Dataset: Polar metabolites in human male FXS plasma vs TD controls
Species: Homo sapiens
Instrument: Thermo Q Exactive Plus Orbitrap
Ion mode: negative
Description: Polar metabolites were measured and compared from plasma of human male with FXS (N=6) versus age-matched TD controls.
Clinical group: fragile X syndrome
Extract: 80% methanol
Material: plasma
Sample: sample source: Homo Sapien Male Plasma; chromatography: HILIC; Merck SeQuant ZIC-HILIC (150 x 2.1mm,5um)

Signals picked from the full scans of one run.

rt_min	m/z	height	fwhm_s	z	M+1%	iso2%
7.52	389.020	7.3e4	10	-	-	-
7.52	224.040	7.1e4	7	-	-	-
7.52	235.921	6.6e4	9	-	-	-
7.52	284.049	7.3e5	9	-	-	-
7.52	310.902	6.1e5	7	-	-	-
7.52	287.912	6.0e5	10	1	11	47
7.52	364.889	5.7e5	7	-	-	-
7.52	292.892	4.8e5	7	-	-	-
7.52	268.902	2.8e5	10	-	-	-
7.52	270.899	1.4e5	11	-	-	-
7.52	362.027	1.1e5	12	-	-	-
7.52	484.880	9.0e4	10	1	27	-
7.52	371.008	8.3e4	10	-	-	-
7.52	441.000	7.8e4	9	-	-	-
7.52	294.888	6.9e4	9	-	-	-
7.52	364.023	6.8e4	13	-	-	-
7.54	129.031	3.9e5	34	-	-	-
7.54	245.043	3.4e5	15	1	13	-
7.54	105.018	2.4e5	21	-	-	-
7.54	396.865	1.5e5	7	1	30	-
7.54	156.042	1.4e5	9	-	-	-
7.54	270.798	7.6e4	17	-	-	-
7.54	442.867	7.5e4	7	-	-	-
7.54	334.912	6.4e4	10	-	-	-
7.55	267.035	1.2e5	9	-	-	-
7.55	262.784	6.9e4	14	-	-	-
7.55	223.028	6.4e4	13	-	-	-
7.57	363.023	4.4e5	11	-	-	-
7.57	130.956	1.3e5	20	-	-	-
7.57	279.039	1.1e5	13	-	-	-
7.57	209.066	9.3e4	11	-	-	-
7.57	361.091	8.0e4	11	-	-	-
7.57	328.062	7.6e4	7	-	-	-
7.57	290.088	5.6e5	8	1	12	-
7.59	91.029	7.6e5	6	-	-	-
7.59	283.030	3.6e5	14	-	-	-
7.59	142.050	3.1e5	50	-	-	-
7.59	146.035	3.0e5	20	-	-	-
7.59	225.089	2.8e5	5	-	-	-
7.59	184.062	2.6e5	21	-	-	-
7.59	191.019	2.4e5	17	-	-	-
7.59	133.040	2.4e5	21	-	-	-
7.59	183.067	2.2e5	9	-	-	-
7.59	190.073	2.1e5	20	-	-	-
7.59	150.030	2.0e5	7	-	-	-
7.59	326.065	1.7e5	6	-	-	-
7.59	191.093	1.6e5	7	-	-	-
7.59	232.083	1.6e5	6	-	-	-
7.59	178.061	1.6e5	6	-	-	-
7.59	182.046	1.6e5	7	-	-	-
7.59	243.100	1.5e5	6	-	-	-
7.59	82.945	1.5e5	31	-	-	-
7.59	275.054	1.5e5	16	1	6	39
7.59	169.051	1.3e5	7	-	-	-
7.59	230.067	1.2e5	6	-	-	-
7.59	157.061	1.2e5	9	-	-	-
7.59	241.084	1.2e5	7	-	-	-
7.59	164.082	1.2e5	6	-	-	-
7.59	162.030	1.2e5	7	-	-	-
7.59	224.094	1.0e5	7	-	-	-
7.59	251.105	1.0e5	6	-	-	-
7.59	318.010	8.7e4	10	-	-	-
7.59	235.073	8.2e4	4	-	-	-
7.59	167.057	8.2e4	6	-	-	-
7.59	178.072	7.2e4	14	-	-	-
7.59	259.095	6.8e4	7	-	-	-
7.60	250.093	1.4e5	7	-	-	-
7.61	132.867	7.8e5	23	-	-	-
7.61	199.804	7.1e5	24	-	-	-
7.61	96.976	6.8e5	17	-	-	-
7.61	107.024	4.2e5	6	-	-	-
7.61	319.007	3.8e5	9	-	-	-
7.61	159.077	3.3e5	10	-	-	-
7.61	198.078	2.9e5	36	-	-	-
7.61	169.833	2.6e5	24	-	-	-
7.61	136.862	2.3e5	23	-	-	-
7.61	214.073	2.3e5	10	-	-	-
7.61	108.019	2.2e5	4	-	-	-
7.61	167.836	2.1e5	7	-	-	-
7.61	280.104	1.9e5	9	-	-	-
7.61	201.077	1.8e5	9	-	-	-
7.61	321.004	1.6e5	7	1	6	-
7.61	211.073	1.4e5	9	-	-	-
7.61	258.982	1.4e5	3	-	-	-
7.61	138.019	1.3e5	36	-	-	-
7.61	185.056	1.2e5	9	-	-	-
7.61	260.980	1.1e5	10	-	-	-
7.61	187.097	1.1e5	29	-	-	-
7.61	249.007	9.9e4	11	-	-	-
7.61	162.077	8.7e4	7	-	-	-
7.61	102.018	8.3e4	19	-	-	-
7.61	170.046	8.0e4	10	-	-	-
7.61	368.125	7.2e4	7	-	-	-
7.61	154.050	6.7e4	17	-	-	-
7.61	139.039	6.4e4	13	-	-	-
7.62	369.121	2.0e5	10	1	15	-
7.64	134.864	4.1e5	24	-	-	-
7.64	164.835	3.2e5	9	-	-	-
7.64	216.780	1.0e5	6	-	-	-
7.64	214.783	1.0e5	6	-	-	-
7.64	264.100	7.7e4	6	-	-	-
7.64	223.073	7.5e4	10	-	-	-
7.64	166.050	7.3e4	11	-	-	-
7.66	215.041	2.1e5	11	-	-	-
7.66	145.013	1.4e5	19	-	-	-
7.66	140.034	9.1e4	21	-	-	-
7.66	117.054	8.4e4	13	-	-	-
7.69	255.822	6.2e5	5	-	-	-
7.69	259.816	2.3e5	5	-	-	-
7.69	175.827	1.5e5	11	-	-	-
7.69	84.942	8.3e4	23	-	-	-
7.69	297.823	7.0e4	6	-	-	-
7.69	257.819	5.7e5	5	-	-	-
7.69	221.842	6.6e4	6	-	-	-
7.71	176.825	6.7e5	11	-	-	-
7.71	137.023	9.3e4	37	-	-	-
7.71	78.973	8.4e4	9	-	-	-
7.71	164.071	7.2e4	19	-	-	-
7.73	275.000	1.6e5	9	-	-	-
7.73	176.009	9.3e4	6	-	-	-
7.73	146.024	8.3e4	13	-	-	-
7.73	370.987	7.4e4	13	-	-	-
7.73	233.043	6.7e4	10	-	-	-
7.74	239.023	1.8e5	31	-	-	-
7.76	120.056	7.6e5	13	-	-	-
7.76	107.024	7.2e5	6	-	-	-
7.76	82.040	6.6e5	6	-	-	-
7.76	105.045	6.6e5	10	-	-	-
7.76	81.044	6.4e5	26	-	-	-
7.76	124.050	6.4e5	6	-	-	-
7.76	108.019	6.2e5	6	-	-	-
7.76	147.067	5.8e5	6	-	-	-
7.76	186.078	5.7e5	20	-	-	-
7.76	150.066	5.7e5	10	-	-	-
7.76	162.066	4.8e5	6	-	-	-
7.76	110.035	4.7e5	6	-	-	-
7.76	95.024	4.3e5	6	-	-	-
7.76	144.056	3.7e5	20	-	-	-
7.76	160.051	3.5e5	10	-	-	-
7.76	202.073	3.4e5	10	-	-	-
7.76	138.066	3.4e5	4	-	-	-
7.76	177.077	3.4e5	6	-	-	-
7.76	173.046	3.2e5	10	-	-	-
7.76	99.019	3.2e5	4	-	-	-
7.76	146.071	3.1e5	10	-	-	-
7.76	123.019	2.5e5	6	-	-	-
7.76	97.039	2.5e5	4	-	-	-
7.76	160.061	2.5e5	13	-	-	-
7.76	164.046	2.4e5	9	-	-	-
7.76	210.078	2.3e5	21	-	-	-
7.76	135.055	2.3e5	17	-	-	-
7.76	213.089	2.2e5	21	-	-	-
7.76	134.071	2.1e5	4	-	-	-
7.76	113.034	2.1e5	6	-	-	-
7.76	185.082	2.1e5	16	-	-	-
7.76	152.045	2.1e5	6	-	-	-
7.76	96.055	2.0e5	6	-	-	-
7.76	166.061	2.0e5	4	-	-	-
7.76	253.915	2.0e5	6	-	-	-
7.76	251.918	1.9e5	6	-	-	-
7.76	200.093	1.9e5	10	-	-	-
7.76	201.077	1.8e5	9	-	-	-
7.76	255.912	1.8e5	4	-	-	-
7.76	120.019	1.8e5	6	-	-	-
7.76	196.062	1.8e5	4	-	-	-
7.76	96.008	1.8e5	10	-	-	-
7.76	139.050	1.8e5	19	-	-	-
7.76	94.976	1.7e5	10	-	-	-
7.76	164.082	1.6e5	20	-	-	-
7.76	119.060	1.5e5	9	-	-	-
7.76	156.056	1.5e5	19	-	-	-
7.76	111.055	1.5e5	11	-	-	-
7.76	212.020	1.4e5	10	-	-	-
7.76	165.077	1.4e5	9	-	-	-
7.76	211.073	1.3e5	9	-	-	-
7.76	199.062	1.2e5	7	-	-	-
7.76	158.071	1.2e5	7	-	-	-
7.76	240.089	1.1e5	4	-	-	-
7.76	182.046	1.0e5	7	-	-	-
7.76	94.038	1.0e5	6	-	-	-
7.76	167.057	9.4e4	10	-	-	-
7.76	218.104	8.6e4	6	-	-	-
7.76	115.029	8.4e4	6	-	-	-
7.76	257.116	8.2e4	4	-	-	-
7.76	257.910	7.9e4	4	-	-	-
7.76	259.091	7.1e4	9	-	-	-
7.76	280.236	6.8e4	7	-	-	-
7.76	126.019	6.8e4	6	-	-	-
7.76	203.093	6.7e4	6	-	-	-
7.76	276.997	6.5e4	10	-	-	-
7.78	135.049	4.4e5	280	-	-	-
7.78	308.099	2.9e5	13	1	11	4
7.78	95.012	2.5e5	10	-	-	-
7.78	215.024	2.4e5	16	-	-	-
7.78	94.977	1.3e5	10	-	-	-
7.78	127.039	1.0e5	54	-	-	-
7.81	122.063	3.1e5	13	-	-	-
7.81	292.016	2.1e5	11	-	-	-
7.81	239.140	2.0e5	47	-	-	-
7.81	200.053	9.0e4	10	-	-	-
7.81	136.039	8.0e4	31	-	-	-
7.81	126.055	7.7e4	14	-	-	-
7.81	295.102	1.5e5	9	-	-	-
7.83	91.029	6.6e5	4	-	-	-
7.83	133.051	4.2e5	10	-	-	-
7.83	73.028	4.2e5	10	-	-	-
7.83	176.043	3.7e5	10	-	-	-
7.83	205.071	2.9e5	13	-	-	-
7.83	108.055	2.5e5	20	-	-	-
7.83	72.008	2.2e5	13	-	-	-
7.83	178.061	1.2e5	10	-	-	-
7.83	74.992	1.1e5	17	-	-	-
7.83	89.013	1.1e5	10	-	-	-
7.83	185.111	1.1e5	34	-	-	-
7.83	185.046	9.2e4	7	-	-	-
7.83	217.083	8.6e4	13	-	-	-
7.83	170.046	7.4e4	7	-	-	-
7.83	94.950	7.4e4	17	-	-	-
7.83	312.095	7.4e4	46	-	-	-
7.83	227.992	7.0e4	11	-	-	-
7.85	331.114	5.7e5	10	1	12	-
7.85	137.034	5.6e5	10	-	-	-
7.85	406.005	1.3e5	11	-	-	-
7.85	141.979	1.3e5	13	-	-	-
7.85	169.051	1.1e5	9	-	-	-
7.85	153.999	8.3e4	9	-	-	-
7.85	171.077	7.8e4	17	-	-	-
7.85	302.128	7.7e4	11	-	-	-
7.85	96.044	6.5e4	13	-	-	-
7.88	155.058	5.2e5	14	-	-	-
7.88	299.118	3.9e5	12	1	24	-
7.88	147.029	1.9e5	21	-	-	-
7.88	376.082	1.2e5	12	-	-	-
7.88	316.115	1.1e5	11	1	11	-
7.88	109.028	8.8e4	27	-	-	-
7.88	296.988	1.9e5	19	1	19	-
7.88	353.090	7.8e4	13	1	16	-
7.90	110.071	6.3e5	14	-	-	-
7.90	112.050	5.7e5	6	-	-	-
7.90	196.072	3.7e5	16	-	-	-
7.90	298.989	2.4e5	23	-	-	-
7.90	328.028	2.3e5	13	-	-	-
7.90	123.901	1.4e5	14	-	-	-
7.90	258.062	1.3e5	9	-	-	-
7.90	180.066	7.7e4	9	-	-	-
7.92	334.126	7.3e5	13	1	16	2
7.92	294.992	3.8e5	20	-	-	-
7.92	141.018	3.7e5	6	-	-	-
7.92	144.066	1.2e5	41	-	-	-
7.92	194.045	1.2e5	9	-	-	-
7.92	164.071	1.1e5	20	-	-	-
7.92	394.092	8.2e4	14	-	-	-
7.92	139.039	7.4e4	11	-	-	-
7.93	412.103	7.0e4	16	-	-	-
7.95	75.007	7.9e5	6	-	-	-
7.95	93.033	5.7e5	6	-	-	-
7.95	91.029	4.9e5	6	-	-	-
7.95	139.050	1.2e5	21	-	-	-
7.95	103.998	1.1e5	18	-	-	-
7.95	238.108	9.4e4	36	-	-	-
7.95	170.081	8.1e4	14	-	-	-
7.95	126.055	8.0e4	6	-	-	-
7.95	233.078	7.9e4	17	-	-	-
7.95	136.990	7.2e4	17	-	-	-
7.95	156.943	7.2e4	16	-	-	-
7.95	229.083	2.3e5	10	-	-	-
7.95	304.016	1.1e5	10	-	-	-
7.97	127.050	3.3e5	7	-	-	-
7.97	173.957	3.0e5	36	-	-	-
7.97	171.006	1.8e5	11	-	-	-
7.97	153.030	1.4e5	27	-	-	-
7.97	162.077	1.3e5	13	-	-	-
7.97	86.031	1.1e5	17	-	-	-
7.97	126.027	1.1e5	38	-	-	-
7.97	236.105	1.0e5	28	1	11	-
7.97	145.013	8.3e4	9	-	-	-
7.97	150.055	7.9e4	13	-	-	-
7.97	175.024	6.9e4	9	-	-	-
7.97	150.041	6.8e4	7	-	-	-
7.97	242.080	6.7e4	11	-	-	-
7.97	212.065	6.7e4	7	-	-	-
7.98	283.114	3.4e5	7	1	14	-
7.98	304.027	7.9e4	9	-	-	-
7.99	310.126	5.4e5	9	1	10	27
7.99	169.097	4.8e5	20	-	-	-
7.99	89.042	4.0e5	13	-	-	-
7.99	149.045	3.3e5	21	-	-	-
7.99	268.104	2.7e5	9	-	-	-
7.99	174.954	2.2e5	24	-	-	-
7.99	116.927	2.2e5	37	-	-	-
7.99	135.011	1.9e5	41	-	-	-
7.99	139.006	1.9e5	27	-	-	-
7.99	417.188	1.8e5	20	-	-	-
7.99	280.979	1.3e5	18	-	-	-
7.99	182.056	1.3e5	11	-	-	-
7.99	178.071	1.1e5	13	-	-	-
7.99	180.033	1.0e5	13	-	-	-
7.99	463.094	9.7e4	13	-	-	-
7.99	154.086	7.9e4	10	-	-	-
8.00	283.030	5.9e5	14	-	-	-
8.00	360.011	3.1e5	17	-	-	-
8.00	438.985	2.0e5	15	-	-	-
8.00	282.034	1.5e5	12	-	-	-
8.00	221.154	7.7e4	26	-	-	-
8.02	118.040	7.9e5	21	-	-	-
8.02	91.029	7.4e5	4	-	-	-
8.02	120.056	6.4e5	35	-	-	-
8.02	132.065	6.0e5	9	-	-	-
8.02	133.050	5.6e5	7	-	-	-
8.02	237.091	4.4e5	16	1	13	5
8.02	118.979	4.0e5	18	-	-	-
8.02	172.062	3.7e5	10	-	-	-
8.02	72.992	3.5e5	30	-	-	-
8.02	187.062	3.1e5	26	-	-	-
8.02	173.082	1.9e5	28	-	-	-
8.02	225.089	1.7e5	13	-	-	-
8.02	349.162	1.6e5	14	1	16	-
8.02	220.101	1.6e5	13	-	-	-
8.02	152.045	1.5e5	13	-	-	-
8.02	178.061	1.3e5	6	-	-	-
8.02	199.062	1.3e5	4	-	-	-
8.02	231.098	1.2e5	5	-	-	-
8.02	226.073	1.1e5	4	-	-	-
8.02	190.062	1.1e5	11	-	-	-
8.02	146.024	9.8e4	33	-	-	-
8.02	157.086	9.5e4	56	-	-	-
8.02	201.088	9.4e4	10	-	-	-
8.02	238.083	9.2e4	16	1	24	-
8.02	363.004	8.2e4	18	-	-	-
8.02	341.150	7.9e4	10	-	-	-
8.02	227.115	7.9e4	10	-	-	-
8.02	282.111	7.4e4	4	-	-	-
8.02	258.099	7.4e4	4	-	-	-
8.02	266.116	6.8e4	6	-	-	-
8.02	221.067	6.7e4	18	-	-	-
8.02	226.109	6.7e4	16	-	-	-
8.02	401.076	3.7e5	11	1	17	-
8.02	523.060	7.1e4	13	1	18	-
8.04	134.035	5.4e5	28	-	-	-
8.04	359.120	3.8e5	17	1	19	-
8.04	79.956	3.7e5	6	-	-	-
8.04	148.990	3.7e5	20	-	-	-
8.04	115.039	3.3e5	60	-	-	-
8.04	108.019	3.3e5	14	-	-	-
8.04	546.173	2.5e5	11	-	-	-
8.04	242.052	1.7e5	26	-	-	-
8.04	155.946	1.7e5	20	-	-	-
8.04	193.090	1.7e5	20	-	-	-
8.04	99.019	1.6e5	28	-	-	-
8.04	171.138	1.3e5	50	-	-	-
8.04	176.082	8.9e4	7	-	-	-
8.04	82.945	7.8e4	13	-	-	-
8.05	473.240	6.9e4	23	-	-	-
8.07	307.115	7.5e5	14	1	16	-
8.07	95.012	5.0e5	21	-	-	-
8.07	369.110	4.4e5	14	1	18	-
8.07	106.980	3.0e5	40	-	-	-
8.07	120.995	2.2e5	27	-	-	-
8.07	221.012	2.1e5	19	-	-	-
8.07	383.065	2.1e5	10	-	-	-
8.07	112.039	2.0e5	45	-	-	-
8.07	122.024	1.8e5	379	-	-	-
8.07	144.037	1.5e5	21	-	-	-
8.07	238.128	1.4e5	34	-	-	-
8.07	182.031	1.3e5	13	-	-	-
8.07	132.037	1.3e5	11	-	-	-
8.07	125.017	1.2e5	10	-	-	-
8.07	385.116	6.6e4	16	-	-	-
8.07	219.034	6.6e4	9	-	-	-
8.07	445.083	4.0e5	12	1	18	3
8.07	255.047	3.3e5	13	1	14	-
8.09	83.012	5.0e5	30	-	-	-
8.09	141.018	3.7e5	10	-	-	-
8.09	227.103	2.8e5	14	1	13	-
8.09	124.001	2.0e5	6	-	-	-
8.09	94.976	1.7e5	11	-	-	-
8.09	346.056	1.1e5	13	-	-	-
8.09	444.086	9.8e4	13	-	-	-
8.09	140.034	8.6e4	6	-	-	-
8.09	322.113	8.1e4	7	-	-	-
8.09	289.996	6.6e4	13	-	-	-
8.11	91.029	4.9e5	10	-	-	-
8.11	367.082	3.7e5	10	1	16	-
8.11	187.072	3.2e5	16	-	-	-
8.11	385.092	2.4e5	9	1	19	-
8.11	99.044	2.1e5	43	-	-	-
8.11	205.159	1.4e5	48	-	-	-
8.11	144.029	1.3e5	20	-	-	-
8.11	314.117	1.0e5	13	-	-	-
8.11	258.110	1.0e5	13	-	-	-
8.11	166.050	7.6e4	9	-	-	-
8.11	257.115	6.7e4	9	-	-	-
8.11	170.081	6.4e4	11	-	-	-
8.12	397.005	2.4e5	17	-	-	-
8.14	382.048	6.9e5	9	-	-	-
8.14	124.001	4.4e5	6	-	-	-
8.14	99.007	2.7e5	51	-	-	-
8.14	126.018	1.6e5	16	-	-	-
8.14	460.026	1.5e5	7	1	12	-
8.14	123.961	1.3e5	7	-	-	-
